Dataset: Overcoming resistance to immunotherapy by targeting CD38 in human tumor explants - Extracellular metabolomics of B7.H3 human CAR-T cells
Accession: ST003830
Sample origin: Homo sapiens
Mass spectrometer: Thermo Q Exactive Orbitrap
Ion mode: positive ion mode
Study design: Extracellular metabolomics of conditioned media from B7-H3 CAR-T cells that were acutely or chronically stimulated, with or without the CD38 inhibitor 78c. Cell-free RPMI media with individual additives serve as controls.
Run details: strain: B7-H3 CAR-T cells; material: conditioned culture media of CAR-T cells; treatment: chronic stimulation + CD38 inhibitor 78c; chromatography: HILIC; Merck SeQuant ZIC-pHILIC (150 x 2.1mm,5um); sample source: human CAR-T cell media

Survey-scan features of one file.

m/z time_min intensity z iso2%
329.093 4.36 6.9e5 - -
407.183 4.36 5.5e5 - -
312.105 4.36 5.4e5 - -
347.103 4.36 4.5e5 - -
144.079 4.36 4.1e5 - -
178.098 4.36 3.9e5 - -
465.133 4.36 3.7e5 - -
353.081 4.36 3.5e5 - -
290.087 4.36 3.3e5 - -
134.027 4.38 1.9e6 - -
305.125 4.38 1.7e6 1 -
303.071 4.38 5.8e5 - -
271.093 4.38 5.2e5 - -
533.200 4.38 4.6e5 - -
393.070 4.38 4.3e5 - -
323.095 4.38 3.3e5 - -
186.076 4.40 1.8e6 - -
136.062 4.40 8.0e5 - -
206.048 4.40 4.0e5 - -
352.938 4.40 4.0e5 - -
215.049 4.40 3.7e5 - -
309.108 4.40 3.2e5 - -
126.055 4.42 2.4e6 - -
727.208 4.42 2.4e6 1 18
353.135 4.42 1.5e6 - -
184.097 4.42 1.0e6 - -
187.072 4.42 7.9e5 - -
139.039 4.42 7.1e5 - -
275.139 4.42 6.4e5 - -
252.090 4.42 5.8e5 - -
157.061 4.42 5.7e5 - -
187.108 4.42 3.7e5 - -
254.113 4.42 3.6e5 - -
178.053 4.42 3.5e5 - -
313.176 4.42 3.4e5 - -
221.092 4.42 3.3e5 - -
615.229 4.42 3.3e5 - -
258.074 4.42 3.2e5 - -
597.205 4.44 1.9e6 1 -
152.057 4.44 1.5e6 - -
204.087 4.44 1.5e6 - -
146.118 4.44 1.4e6 - -
397.081 4.44 1.3e6 1 -
324.092 4.44 1.3e6 - -
261.108 4.44 9.7e5 - -
246.114 4.44 8.5e5 - -
267.077 4.44 6.8e5 - -
107.060 4.44 6.3e5 - -
202.108 4.46 2.4e6 - -
353.087 4.46 6.6e5 - -
159.092 4.46 6.2e5 - -
166.050 4.46 5.4e5 - -
199.072 4.46 5.1e5 - -
175.098 4.46 3.4e5 - -
353.298 4.46 3.2e5 - -
353.099 4.48 1.4e6 - -
467.196 4.48 1.2e6 - -
550.198 4.48 1.2e6 1 -
370.154 4.48 9.1e5 - -
230.114 4.48 9.1e5 - -
142.050 4.48 6.9e5 - -
359.175 4.48 4.8e5 - -
422.186 4.50 3.3e6 - -
73.076 4.50 2.3e6 - -
112.087 4.50 2.1e6 - -
139.087 4.50 1.9e6 - -
173.092 4.50 1.8e6 - -
98.071 4.50 1.5e6 - -
403.183 4.50 1.4e6 - -
114.100 4.50 1.1e6 - -
198.080 4.50 7.8e5 - -
244.118 4.50 4.8e5 - -
114.060 4.52 1.4e6 - -
333.177 4.52 1.1e6 - -
198.097 4.52 8.2e5 - -
198.095 4.52 6.1e5 - -
371.168 4.52 4.2e5 - -
199.085 4.54 1.4e6 - -
261.071 4.54 1.1e6 - -
183.094 4.54 9.5e5 - -
74.096 4.54 3.7e5 - -
488.158 4.56 5.9e5 - -
218.133 4.56 4.8e5 - -
267.109 4.56 4.6e5 - -
119.090 4.56 4.0e5 - -
114.033 4.57 2.4e6 - -
322.176 4.57 5.0e5 - -
114.061 4.59 2.8e6 - -
114.073 4.59 2.3e6 - -
114.080 4.59 1.7e6 - -
114.051 4.59 1.0e6 - -
231.149 4.59 6.6e5 - -
403.117 4.59 4.3e5 - -
86.071 4.61 2.3e6 - -
114.075 4.61 1.3e6 - -
114.058 4.61 1.1e6 - -
198.078 4.61 1.1e6 - -
279.131 4.61 6.0e5 - -
366.152 4.61 4.1e5 - -
228.122 4.63 1.9e6 - -
